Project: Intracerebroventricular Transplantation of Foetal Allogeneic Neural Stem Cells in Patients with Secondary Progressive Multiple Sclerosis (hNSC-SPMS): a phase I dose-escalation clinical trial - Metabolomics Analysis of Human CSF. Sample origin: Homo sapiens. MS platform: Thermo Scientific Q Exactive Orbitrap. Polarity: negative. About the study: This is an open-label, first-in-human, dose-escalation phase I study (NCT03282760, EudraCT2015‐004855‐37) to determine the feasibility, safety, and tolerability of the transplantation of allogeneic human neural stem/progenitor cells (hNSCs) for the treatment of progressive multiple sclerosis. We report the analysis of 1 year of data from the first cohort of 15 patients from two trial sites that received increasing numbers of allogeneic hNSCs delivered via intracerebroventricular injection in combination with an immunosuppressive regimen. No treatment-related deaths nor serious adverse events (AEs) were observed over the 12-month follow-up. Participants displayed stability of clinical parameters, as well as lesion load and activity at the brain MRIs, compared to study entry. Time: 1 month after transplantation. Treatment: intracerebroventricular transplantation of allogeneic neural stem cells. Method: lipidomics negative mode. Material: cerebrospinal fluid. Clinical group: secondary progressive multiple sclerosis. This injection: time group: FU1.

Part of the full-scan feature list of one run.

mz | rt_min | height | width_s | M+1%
157.097 | 1.48 | 6.5e4 | 58 | -
184.097 | 1.48 | 3.7e4 | 51 | -
219.007 | 1.48 | 2.1e4 | 9 | -
138.074 | 1.48 | 1.7e4 | 5 | -
136.050 | 1.48 | 1.2e4 | 6 | -
233.129 | 1.49 | 2.9e4 | 3 | -
199.108 | 1.49 | 2.0e4 | 6 | -
150.066 | 1.49 | 1.0e5 | 46 | -
220.995 | 1.49 | 2.9e4 | 44 | -
196.097 | 1.49 | 2.6e4 | 31 | -
316.057 | 1.49 | 2.4e4 | 4 | -
189.007 | 1.49 | 1.6e4 | 29 | -
143.081 | 1.49 | 1.6e4 | 6 | -
191.118 | 1.49 | 1.5e4 | 24 | -
160.097 | 1.49 | 1.4e4 | 17 | -
269.151 | 1.50 | 6.6e4 | 71 | -
299.007 | 1.50 | 3.3e4 | 3 | -
241.156 | 1.50 | 3.2e4 | 11 | -
239.140 | 1.50 | 3.0e4 | 33 | -
275.151 | 1.50 | 3.0e4 | 4 | -
213.123 | 1.50 | 1.8e4 | 4 | -
179.056 | 1.50 | 1.0e4 | 4 | -
137.071 | 1.51 | 8.6e4 | 71 | -
174.066 | 1.51 | 2.4e4 | 7 | -
165.085 | 1.51 | 1.6e4 | 3 | -
158.892 | 1.51 | 1.4e4 | 16 | -
140.082 | 1.51 | 1.3e4 | 27 | -
199.133 | 1.51 | 3.7e4 | 120 | -
187.087 | 1.51 | 1.9e4 | 29 | -
144.056 | 1.51 | 1.8e4 | 10 | -
184.009 | 1.51 | 1.6e4 | 12 | -
274.157 | 1.51 | 1.6e4 | 29 | -
160.935 | 1.51 | 1.3e4 | 13 | -
159.055 | 1.51 | 1.2e4 | 15 | -
135.044 | 1.51 | 1.1e4 | 13 | -
477.249 | 1.52 | 6.6e4 | 14 | 31
158.938 | 1.52 | 3.2e4 | 80 | -
284.030 | 1.52 | 2.2e4 | 3 | -
227.140 | 1.52 | 2.2e4 | 14 | -
219.125 | 1.52 | 1.9e4 | 6 | -
188.010 | 1.52 | 1.5e4 | 15 | -
236.992 | 1.52 | 9.0e4 | 99 | -
205.097 | 1.52 | 3.5e4 | 17 | -
261.136 | 1.52 | 1.7e4 | 26 | -
289.167 | 1.52 | 1.4e4 | 14 | -
159.067 | 1.52 | 1.2e4 | 10 | -
153.102 | 1.53 | 7.3e4 | 44 | -
253.155 | 1.53 | 2.4e4 | 21 | -
264.135 | 1.53 | 2.0e4 | 16 | -
301.167 | 1.53 | 1.5e4 | 8 | -
746.138 | 1.53 | 1.3e4 | 16 | -
179.101 | 1.53 | 1.2e4 | 11 | -
129.054 | 1.53 | 8.5e3 | 6 | -
168.077 | 1.54 | 1.3e4 | 2 | -
268.167 | 1.54 | 1.2e4 | 9 | -
173.092 | 1.54 | 1.2e4 | 3 | -
189.124 | 1.54 | 1.0e4 | 3 | -
282.183 | 1.54 | 9.5e3 | 3 | -
174.001 | 1.54 | 1.7e4 | 26 | -
523.082 | 1.54 | 1.1e4 | 2 | -
302.023 | 1.56 | 1.7e4 | 11 | -
168.113 | 1.56 | 1.2e4 | 4 | -
198.076 | 1.56 | 9.9e3 | 6 | -
185.082 | 1.56 | 8.8e3 | 4 | -
127.000 | 1.56 | 8.7e3 | 2 | -
212.104 | 1.57 | 2.4e4 | 44 | -
361.045 | 1.57 | 2.0e4 | 6 | -
222.933 | 1.57 | 1.8e4 | 5 | -
296.162 | 1.57 | 1.2e4 | 7 | -
194.130 | 1.57 | 6.8e3 | 4 | -
226.007 | 1.57 | 5.1e4 | 15 | -
249.124 | 1.57 | 1.2e4 | 13 | -
134.060 | 1.57 | 1.1e4 | 5 | -
218.094 | 1.57 | 1.0e4 | 7 | -
223.376 | 1.58 | 9.2e4 | 3 | 15
226.120 | 1.58 | 1.4e4 | 13 | -
226.156 | 1.58 | 1.3e4 | 9 | -
303.023 | 1.58 | 1.1e4 | 3 | -
171.019 | 1.59 | 1.5e4 | 29 | -
237.136 | 1.59 | 1.3e4 | 7 | -
222.114 | 1.59 | 1.3e4 | 3 | -
201.322 | 1.59 | 1.2e4 | 3 | -
167.118 | 1.59 | 1.0e4 | 11 | -
232.155 | 1.59 | 9.2e3 | 3 | -
162.019 | 1.59 | 8.9e3 | 6 | -
231.114 | 1.59 | 8.8e3 | 3 | -
341.208 | 1.59 | 1.1e4 | 11 | -
524.135 | 1.59 | 1.1e4 | 8 | -
320.198 | 1.59 | 1.0e4 | 6 | -
201.103 | 1.59 | 1.0e4 | 4 | -
171.077 | 1.59 | 9.9e3 | 10 | -
231.135 | 1.60 | 1.7e4 | 28 | -
191.107 | 1.60 | 1.2e4 | 10 | -
254.151 | 1.60 | 1.0e4 | 9 | -
302.006 | 1.61 | 1.5e4 | 6 | -
200.129 | 1.61 | 1.3e4 | 27 | -
298.177 | 1.61 | 1.2e4 | 4 | -
146.081 | 1.61 | 9.4e3 | 4 | -
377.986 | 1.61 | 9.3e3 | 7 | -
228.966 | 1.61 | 9.2e3 | 4 | -
447.034 | 1.61 | 8.7e3 | 3 | -
166.061 | 1.61 | 8.2e3 | 3 | -
247.145 | 1.62 | 1.1e4 | 4 | -
206.118 | 1.62 | 1.0e4 | 11 | -
671.100 | 1.62 | 1.0e4 | 3 | -
173.092 | 1.62 | 9.4e3 | 6 | -
154.106 | 1.62 | 8.7e3 | 4 | -
173.081 | 1.62 | 7.8e3 | 4 | -
168.077 | 1.62 | 1.2e4 | 11 | -
184.108 | 1.62 | 1.2e4 | 13 | -
239.201 | 1.62 | 9.7e3 | 3 | -
175.133 | 1.62 | 7.7e3 | 3 | -
169.016 | 1.63 | 1.0e4 | 9 | -
187.097 | 1.63 | 8.3e3 | 4 | -
307.192 | 1.64 | 3.0e4 | 4 | -
194.981 | 1.64 | 1.3e4 | 20 | -
179.056 | 1.64 | 1.0e4 | 4 | -
222.679 | 1.65 | 3.7e4 | 4 | -
351.016 | 1.65 | 9.5e3 | 4 | -
168.113 | 1.66 | 9.6e3 | 6 | -
270.154 | 1.66 | 8.8e3 | 7 | -
249.161 | 1.66 | 8.3e3 | 4 | -
186.157 | 1.66 | 7.7e3 | 5 | -
241.002 | 1.67 | 1.7e4 | 5 | -
169.061 | 1.67 | 1.3e4 | 9 | -
345.069 | 1.67 | 1.3e4 | 3 | -
303.075 | 1.67 | 1.2e4 | 5 | -
519.103 | 1.67 | 1.1e4 | 4 | -
156.056 | 1.67 | 1.1e4 | 3 | -
239.159 | 1.67 | 1.1e4 | 6 | -
315.192 | 1.67 | 1.0e4 | 5 | -
295.166 | 1.67 | 8.7e3 | 5 | -
332.052 | 1.68 | 6.1e4 | 5 | -
317.055 | 1.68 | 5.2e4 | 6 | -
173.024 | 1.68 | 4.7e4 | 3 | -
349.056 | 1.68 | 3.6e4 | 3 | -
333.049 | 1.68 | 3.3e4 | 6 | -
351.052 | 1.68 | 1.8e4 | 5 | -
430.017 | 1.68 | 1.7e4 | 3 | -
477.072 | 1.68 | 1.3e4 | 2 | -
185.081 | 1.68 | 1.2e4 | 15 | -
217.075 | 1.68 | 1.2e4 | 17 | -
214.098 | 1.68 | 1.1e4 | 10 | -
301.177 | 1.68 | 1.1e4 | 3 | -
225.149 | 1.68 | 8.4e3 | 3 | -
441.018 | 1.68 | 7.9e3 | 4 | -
395.069 | 1.68 | 9.3e4 | 5 | 37
135.047 | 1.68 | 6.0e4 | 7 | 17
312.498 | 1.68 | 2.4e4 | 3 | -
296.511 | 1.68 | 2.2e4 | 3 | -
313.656 | 1.68 | 2.1e4 | 8 | -
297.581 | 1.68 | 2.0e4 | 8 | -
223.108 | 1.68 | 1.9e4 | 39 | -
301.048 | 1.68 | 1.6e4 | 4 | -
264.983 | 1.68 | 1.4e4 | 2 | -
142.086 | 1.68 | 1.3e4 | 25 | -
247.145 | 1.68 | 1.1e4 | 5 | -
229.144 | 1.68 | 1.0e4 | 11 | -
367.029 | 1.69 | 1.2e4 | 3 | -
389.310 | 1.69 | 9.5e3 | 6 | -
257.176 | 1.69 | 9.1e3 | 5 | -
301.167 | 1.70 | 9.2e3 | 3 | -
281.016 | 1.70 | 1.5e4 | 2 | -
466.111 | 1.70 | 1.3e4 | 25 | -
248.080 | 1.70 | 1.2e4 | 6 | -
208.097 | 1.70 | 1.1e4 | 12 | -
262.203 | 1.70 | 8.3e3 | 5 | -
233.155 | 1.71 | 7.6e4 | 6 | -
201.061 | 1.71 | 3.1e4 | 59 | -
127.050 | 1.71 | 1.2e4 | 4 | -
161.893 | 1.71 | 1.1e4 | 3 | -
184.009 | 1.71 | 1.1e4 | 10 | -
146.024 | 1.71 | 8.6e3 | 3 | -
353.200 | 1.72 | 3.0e4 | 4 | -
360.017 | 1.72 | 1.4e4 | 13 | -
217.098 | 1.72 | 1.2e4 | 4 | -
179.070 | 1.72 | 1.1e4 | 2 | -
238.120 | 1.72 | 1.1e4 | 10 | -
719.344 | 1.72 | 9.6e3 | 4 | -
277.167 | 1.72 | 9.3e3 | 2 | -
459.203 | 1.72 | 7.8e4 | 4 | 34
449.174 | 1.72 | 2.1e4 | 5 | -
237.044 | 1.72 | 2.0e4 | 6 | -
308.162 | 1.72 | 1.4e4 | 26 | -
277.156 | 1.72 | 1.1e4 | 11 | -
212.140 | 1.72 | 1.1e4 | 3 | -
197.154 | 1.72 | 1.0e4 | 10 | -
156.102 | 1.73 | 1.6e4 | 30 | -
313.165 | 1.73 | 1.5e4 | 6 | -
282.183 | 1.73 | 1.1e4 | 8 | -
235.109 | 1.73 | 9.8e3 | 4 | -
295.166 | 1.73 | 8.6e3 | 2 | -
247.170 | 1.74 | 1.1e4 | 5 | -
397.226 | 1.74 | 1.6e4 | 2 | -
242.038 | 1.74 | 9.8e3 | 7 | -
525.250 | 1.75 | 6.3e4 | 16 | 39
395.244 | 1.75 | 5.9e4 | 4 | 23
278.151 | 1.75 | 1.7e4 | 17 | -
401.302 | 1.75 | 1.6e4 | 3 | -
329.073 | 1.75 | 1.2e4 | 6 | -
